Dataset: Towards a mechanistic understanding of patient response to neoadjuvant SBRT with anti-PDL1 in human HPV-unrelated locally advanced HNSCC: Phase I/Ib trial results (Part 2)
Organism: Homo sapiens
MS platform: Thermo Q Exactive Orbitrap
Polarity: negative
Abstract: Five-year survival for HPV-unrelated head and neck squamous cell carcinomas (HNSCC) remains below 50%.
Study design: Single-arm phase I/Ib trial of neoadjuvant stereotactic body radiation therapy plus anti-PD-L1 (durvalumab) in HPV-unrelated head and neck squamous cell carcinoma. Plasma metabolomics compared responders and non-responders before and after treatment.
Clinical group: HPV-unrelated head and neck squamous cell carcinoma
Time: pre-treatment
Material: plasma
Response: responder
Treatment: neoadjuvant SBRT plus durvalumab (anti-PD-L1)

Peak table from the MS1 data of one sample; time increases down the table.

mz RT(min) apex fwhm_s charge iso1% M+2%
125.009 2.66 1.4e4 4 - - -
196.038 2.66 1.3e4 7 - - -
215.057 2.66 1.4e4 2 - - -
173.029 2.66 1.1e4 4 - - -
850.560 2.67 2.5e4 17 - - -
325.184 2.67 2.1e4 3 - - -
203.093 2.67 2.1e4 3 - - -
214.109 2.67 1.9e4 13 - - -
215.104 2.67 1.8e4 7 - - -
179.020 2.67 1.8e4 12 - - -
122.071 2.67 1.7e4 7 - - -
213.041 2.67 1.4e4 6 - - -
255.063 2.68 1.8e4 10 - - -
206.031 2.68 1.5e4 5 - - -
154.027 2.69 7.0e4 6 - - -
127.016 2.69 1.7e4 5 - - -
127.014 2.70 1.9e4 10 - - -
164.057 2.70 1.7e4 8 - - -
186.030 2.70 1.6e4 7 - - -
125.054 2.70 1.3e4 3 - - -
583.513 2.71 3.8e4 2 - - -
168.019 2.71 1.5e4 5 - - -
199.081 2.72 1.7e4 4 - - -
110.043 2.72 1.7e4 19 - - -
87.007 2.73 1.6e4 7 - - -
193.051 2.73 1.3e4 3 - - -
189.028 2.73 1.2e4 5 - - -
157.027 2.74 1.9e4 14 - - -
198.029 2.74 1.8e4 10 - - -
110.023 2.74 1.7e4 3 - - -
139.050 2.74 1.5e4 8 - - -
166.025 2.74 1.5e4 3 - - -
247.073 2.74 1.3e4 8 - - -
747.566 2.75 2.9e4 13 - - -
609.528 2.77 1.8e5 2 1 43 -
559.473 2.77 1.6e5 2 - - -
325.238 2.77 1.5e5 2 - - -
375.221 2.77 1.1e5 2 - - -
315.209 2.77 4.7e4 2 - - -
855.594 2.77 1.5e4 11 - - -
134.893 2.78 1.7e5 3 - - -
136.890 2.78 5.7e4 3 - - -
366.268 2.78 2.1e4 20 - - -
135.894 2.78 1.8e4 2 - - -
443.242 2.78 1.5e4 3 - - -
115.050 2.78 1.5e4 8 - - -
128.034 2.78 1.3e4 2 - - -
154.027 2.79 6.3e4 2 - - -
445.332 2.79 5.6e4 2 - - -
185.070 2.79 1.5e4 5 - - -
255.064 2.79 1.5e4 6 - - -
861.550 2.79 3.4e4 9 1 63 -
854.591 2.79 3.3e4 12 - - -
818.590 2.79 3.2e4 36 1 56 -
121.028 2.79 2.8e4 4 - - -
761.581 2.79 2.4e4 19 - - -
325.184 2.79 2.3e4 9 - - -
203.093 2.79 1.6e4 3 - - -
218.104 2.79 1.3e4 4 - - -
241.217 2.80 1.2e5 2 - - -
816.576 2.80 5.6e4 30 - - -
172.070 2.80 2.4e4 9 - - -
230.068 2.80 1.8e4 11 - - -
92.013 2.80 1.6e4 2 - - -
122.054 2.80 1.6e4 8 - - -
214.109 2.80 1.5e4 4 - - -
215.057 2.80 1.4e4 6 - - -
154.027 2.81 6.1e4 2 - - -
136.998 2.81 1.8e4 7 - - -
110.023 2.81 1.4e4 2 - - -
112.014 2.81 1.2e4 2 - - -
134.018 2.82 1.5e4 2 - - -
263.080 2.84 1.7e4 3 - - -
181.039 2.84 1.5e4 2 - - -
173.070 2.84 1.4e4 3 - - -
291.111 2.84 1.4e4 6 - - -
211.049 2.84 1.4e4 6 - - -
534.409 2.85 2.3e4 23 - - -
261.064 2.85 1.5e4 3 - - -
193.051 2.85 1.4e4 7 - - -
805.579 2.86 2.2e4 19 - - -
277.095 2.86 1.6e4 5 - - -
199.081 2.86 1.6e4 5 - - -
305.248 2.86 5.8e4 3 - - -
122.054 2.86 2.1e4 3 - - -
186.030 2.86 2.0e4 4 - - -
217.047 2.86 1.9e4 21 - - -
92.013 2.86 1.9e4 3 - - -
215.104 2.86 1.8e4 10 - - -
110.023 2.86 1.8e4 3 - - -
164.057 2.86 1.7e4 8 - - -
176.093 2.86 1.7e4 5 - - -
104.000 2.86 1.6e4 3 - - -
114.018 2.86 1.6e4 3 - - -
164.082 2.86 1.6e4 5 - - -
127.016 2.86 1.6e4 6 - - -
181.015 2.86 1.5e4 4 - - -
187.098 2.86 1.5e4 6 - - -
189.060 2.86 1.4e4 3 - - -
174.049 2.87 2.0e4 9 - - -
172.014 2.87 1.5e4 3 - - -
278.079 2.87 1.5e4 6 - - -
162.053 2.87 1.4e4 4 - - -
122.022 2.87 2.0e4 10 - - -
279.111 2.87 1.9e4 5 - - -
792.531 2.87 1.8e4 12 - - -
209.046 2.88 1.5e4 7 - - -
203.068 2.90 1.7e4 16 - - -
267.233 2.91 1.4e5 2 - - -
166.025 2.91 1.6e4 6 - - -
198.061 2.91 1.3e4 2 - - -
826.560 2.92 3.3e4 14 - - -
157.027 2.92 2.4e4 5 - - -
325.184 2.92 2.0e4 2 - - -
534.409 2.92 1.8e4 3 - - -
134.011 2.92 1.9e4 4 - - -
268.059 2.92 1.8e4 3 - - -
175.037 2.92 1.8e4 4 - - -
197.065 2.93 1.8e4 6 - - -
104.000 2.93 1.5e4 2 - - -
148.070 2.94 2.0e4 16 - - -
203.093 2.94 1.8e4 6 - - -
168.056 2.94 1.8e4 4 - - -
179.020 2.94 1.6e4 7 - - -
214.048 2.94 1.5e4 3 - - -
228.100 2.94 1.5e4 4 - - -
160.910 2.94 1.4e4 4 - - -
117.032 2.95 1.7e4 7 - - -
150.041 2.96 1.7e4 4 - - -
100.022 2.96 1.5e4 2 - - -
276.064 2.97 1.5e4 4 - - -
174.049 2.98 2.8e4 7 - - -
172.014 2.98 2.1e4 3 - - -
279.075 2.98 2.1e4 9 - - -
237.064 2.98 2.1e4 3 - - -
230.068 2.98 2.0e4 5 - - -
238.073 2.98 1.9e4 3 - - -
170.058 2.98 1.9e4 7 - - -
162.053 2.98 1.9e4 4 - - -
186.053 2.98 1.8e4 2 - - -
256.059 2.98 1.8e4 3 - - -
186.030 2.98 1.8e4 5 - - -
172.070 2.99 2.9e4 8 - - -
188.045 2.99 2.3e4 15 - - -
209.046 2.99 2.2e4 4 - - -
191.093 2.99 1.9e4 3 - - -
276.100 2.99 1.6e4 4 - - -
155.001 3.00 2.8e4 14 - - -
182.034 3.00 2.1e4 10 - - -
228.064 3.00 1.9e4 3 - - -
116.011 3.00 2.0e4 3 - - -
198.065 3.00 2.0e4 5 - - -
126.008 3.00 1.9e4 5 - - -
236.032 3.00 1.7e4 1 - - -
191.020 3.00 1.6e4 6 - - -
534.408 3.01 2.0e4 4 - - -
377.300 3.01 1.9e4 5 - - -
861.548 3.01 1.6e4 4 - - -
840.575 3.02 2.7e4 9 - - -
110.043 3.02 2.1e4 3 - - -
122.054 3.02 1.8e4 5 - - -
166.025 3.02 1.6e4 2 - - -
178.049 3.03 2.3e4 4 - - -
200.045 3.03 1.8e4 2 - - -
175.049 3.03 1.7e4 2 - - -
178.036 3.03 1.7e4 2 - - -
175.037 3.03 1.6e4 6 - - -
311.295 3.03 4.0e4 3 - - -
122.071 3.03 1.8e4 6 - - -
127.016 3.04 2.7e4 9 - - -
154.027 3.05 1.2e5 16 - - -
168.019 3.05 2.8e4 9 - - -
278.079 3.05 2.2e4 10 - - -
120.032 3.05 2.1e4 3 - - -
214.048 3.05 1.9e4 5 - - -
193.051 3.08 2.0e4 11 - - -
160.910 3.08 2.6e4 4 - - -
351.221 3.09 1.7e5 2 - - -
114.008 3.09 1.2e5 15 - - -
136.998 3.09 2.6e4 14 - - -
151.014 3.09 2.4e4 7 - - -
172.014 3.09 2.2e4 6 - - -
111.019 3.09 1.8e5 45 - - -
121.998 3.09 1.4e5 3 - - -
115.014 3.09 8.6e4 3 - - -
96.019 3.09 7.6e4 7 - - -
105.019 3.09 7.2e4 21 - - -
99.990 3.09 5.0e4 2 - - -
167.020 3.09 4.7e4 3 - - -
109.014 3.09 4.2e4 4 - - -
113.034 3.09 4.2e4 3 - - -
417.340 3.09 4.0e4 2 - - -
91.005 3.09 3.6e4 5 - - -
100.003 3.09 3.5e4 19 - - -
124.998 3.09 3.5e4 4 - - -
94.028 3.09 3.0e4 11 - - -
139.014 3.09 3.0e4 9 - - -
179.020 3.09 2.8e4 3 - - -
110.023 3.09 2.8e4 9 - - -
104.000 3.09 2.7e4 16 - - -
